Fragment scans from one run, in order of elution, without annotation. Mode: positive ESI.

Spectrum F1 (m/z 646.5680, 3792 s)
VS (>50%): [628.6495]
M (5-20%): [262.2865,616.7514,629.5412]

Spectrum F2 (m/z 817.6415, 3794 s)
VS (>50%): [183.9840]
M (5-20%): [185.0757]

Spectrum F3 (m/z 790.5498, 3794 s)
VS (>50%): [184.0150,728.0388]
S (20-50%): [294.2377,605.6399,692.5013]
M (5-20%): [467.2412,506.5176,610.3196,614.7423,643.9205,666.5621,667.9991,734.5968,742.8500]

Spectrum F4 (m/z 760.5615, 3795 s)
VS (>50%): [184.0151,393.2911]
S (20-50%): [365.2734,392.2787,394.2909,742.6331]
M (5-20%): [364.2667,366.2877,367.3347,368.3304,369.3733,396.3776,397.4107,619.6925]

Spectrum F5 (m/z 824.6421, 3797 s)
VS (>50%): [184.0397,765.6306]
M (5-20%): [644.7167,764.7717]
W (<5%): [806.6259]

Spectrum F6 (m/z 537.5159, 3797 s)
VS (>50%): [95.0843,109.0997,537.5167]
S (20-50%): [97.0999,123.1152,239.2333,257.2438,282.2751,297.2745]
M (5-20%): [99.1155,111.1153,113.1305,137.1304,299.3019]

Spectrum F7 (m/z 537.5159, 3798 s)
VS (>50%): [481.3301,528.8752]
S (20-50%): [299.1863,395.3084,396.4430,530.0704]
M (5-20%): [149.0936,238.8552,281.3445,320.3627,383.2325,480.1678,519.7492,535.1711]

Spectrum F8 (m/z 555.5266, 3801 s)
VS (>50%): [537.5927]
M (5-20%): [313.2860,546.8887]
W (<5%): [538.4010]

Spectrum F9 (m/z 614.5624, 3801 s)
VS (>50%): [264.2646]
M (5-20%): [178.8876,184.0663,384.8744,502.0838,546.1263,564.9882,604.3796]

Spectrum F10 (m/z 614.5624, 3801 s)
VS (>50%): [264.2972]
M (5-20%): [358.9302,373.2896,593.3156,596.9495,597.5851,606.5281]
W (<5%): [315.3922,478.8559]

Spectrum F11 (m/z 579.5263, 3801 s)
VS (>50%): [579.5257]
S (20-50%): [95.0843,109.0997]
M (5-20%): [97.0999,111.1153,123.1152,137.1305,239.2331,267.2643]
W (<5%): [125.1305,151.1460,165.1616,221.2230,249.2537]

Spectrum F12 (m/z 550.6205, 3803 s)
VS (>50%): [495.3822]

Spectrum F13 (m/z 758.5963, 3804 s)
VS (>50%): [364.2929,392.3121]
S (20-50%): [367.3581,395.3785,420.3478,740.6376]
M (5-20%): [339.3470]

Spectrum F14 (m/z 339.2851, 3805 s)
VS (>50%): [339.2845]
S (20-50%): [95.0843,121.0995]
M (5-20%): [93.0687,97.0999,107.0841,109.0997,111.1154,123.1152,135.1149,149.1302,247.2387,265.2486]
W (<5%): [163.1458]

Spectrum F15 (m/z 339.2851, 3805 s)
VS (>50%): [247.2478,265.2157]
M (5-20%): [109.0883,111.1441,121.0864,149.0642,163.1601,191.1720,321.3017]
W (<5%): [139.1499,151.0764,165.1337]

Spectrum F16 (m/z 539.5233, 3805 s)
VS (>50%): [282.2958,539.5250]
S (20-50%): [225.2209,226.2365,227.1967,281.2056,298.3450]
M (5-20%): [185.1926,265.3002,315.2728,336.3667,412.1594,427.4662,495.3587]

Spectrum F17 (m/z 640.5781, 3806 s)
VS (>50%): [264.2646,283.2595,622.6054]
S (20-50%): [292.2947,311.2901,313.2675,395.0895,640.5728]
M (5-20%): [268.7983,336.8002,347.7394,367.3146,467.3404,502.2353]

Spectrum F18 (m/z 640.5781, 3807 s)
VS (>50%): [313.3087,367.2719,605.5880,622.7061,623.6487]
M (5-20%): [264.2856,292.3188,311.2130,312.3147,339.3418,341.2975,388.3905]
W (<5%): [284.3370,606.4813]

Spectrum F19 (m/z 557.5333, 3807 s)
VS (>50%): [474.6896,540.4910,548.4614]
S (20-50%): [314.1666,329.2571,500.7215]
M (5-20%): [191.8214,497.1925]

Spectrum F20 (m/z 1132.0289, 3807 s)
VS (>50%): [388.1089,499.5636,825.8544,1058.0184,1072.2883,1114.0292,1114.8059]
S (20-50%): [520.6248,522.2189,621.6840,796.6166,812.5471,849.8030,1080.5135]

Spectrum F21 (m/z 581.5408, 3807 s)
VS (>50%): [95.0843,109.0997,581.5322]
S (20-50%): [96.0876,97.0999,110.1030,123.1152]
M (5-20%): [98.1031,111.1153,124.1184,137.1305,239.2332,240.2368,525.0949]

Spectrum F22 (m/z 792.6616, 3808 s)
VS (>50%): [184.0705]
S (20-50%): [109.0998,493.3816]
M (5-20%): [95.0843,121.0996,135.1148,155.1045,185.0743,186.0750,265.2488,603.5256]
W (<5%): [264.2643]

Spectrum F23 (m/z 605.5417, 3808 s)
VS (>50%): [95.0843,109.0997,605.5412]
S (20-50%): [97.0999,123.1152]
M (5-20%): [111.1154,121.0995,135.1149,137.1306,149.1303,239.2332,265.2489,275.2693,293.2795]

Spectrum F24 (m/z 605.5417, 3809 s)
VS (>50%): [265.2263,293.3233]
S (20-50%): [239.2287,247.2195,267.2186,321.3249,349.2805,531.5653]
M (5-20%): [134.9579,137.0708,165.0684,249.2085,275.2244,313.2928]

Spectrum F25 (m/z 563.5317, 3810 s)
VS (>50%): [307.2798]
S (20-50%): [289.2990]
M (5-20%): [123.0221,135.1340,137.1426,149.0993,151.0768,163.0983,177.1165,191.0969,193.1673,205.1647,219.1780,297.3334]

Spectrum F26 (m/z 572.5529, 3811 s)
VS (>50%): [392.4171,463.2681,530.3320,555.4961]
S (20-50%): [177.1667,312.1609,353.9387,411.8678,512.7281,554.6656]
M (5-20%): [297.2790,385.9848,526.3726]

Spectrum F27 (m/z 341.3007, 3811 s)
VS (>50%): [341.3003]
M (5-20%): [95.0843,97.0999,109.0997,285.2748]
W (<5%): [103.0740,111.1153,121.0995,123.1152,135.1150,137.1304,249.2551,267.2651,324.9814]

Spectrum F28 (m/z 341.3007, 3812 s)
VS (>50%): [267.2576,285.2296]
S (20-50%): [95.1321,97.1072,249.2549]
M (5-20%): [81.0619,123.0483,137.1157,324.9403]
W (<5%): [151.1234,265.1843]

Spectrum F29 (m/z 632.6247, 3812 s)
VS (>50%): [264.2648]
S (20-50%): [282.2751]
M (5-20%): [252.2650,632.6259]

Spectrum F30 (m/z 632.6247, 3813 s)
VS (>50%): [264.2435,614.6430]
M (5-20%): [282.2719,368.3754,602.6617]

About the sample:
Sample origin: Homo sapiens
Mass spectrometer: LTQ Orbitrap Velos
Method: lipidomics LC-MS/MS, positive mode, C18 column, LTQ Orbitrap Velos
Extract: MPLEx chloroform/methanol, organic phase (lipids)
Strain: Calu-3
Treatment: pandemic H1N1 influenza virus (Cal04)
Material: cultured lung cells, lipid extract
Time: 24 h
Study: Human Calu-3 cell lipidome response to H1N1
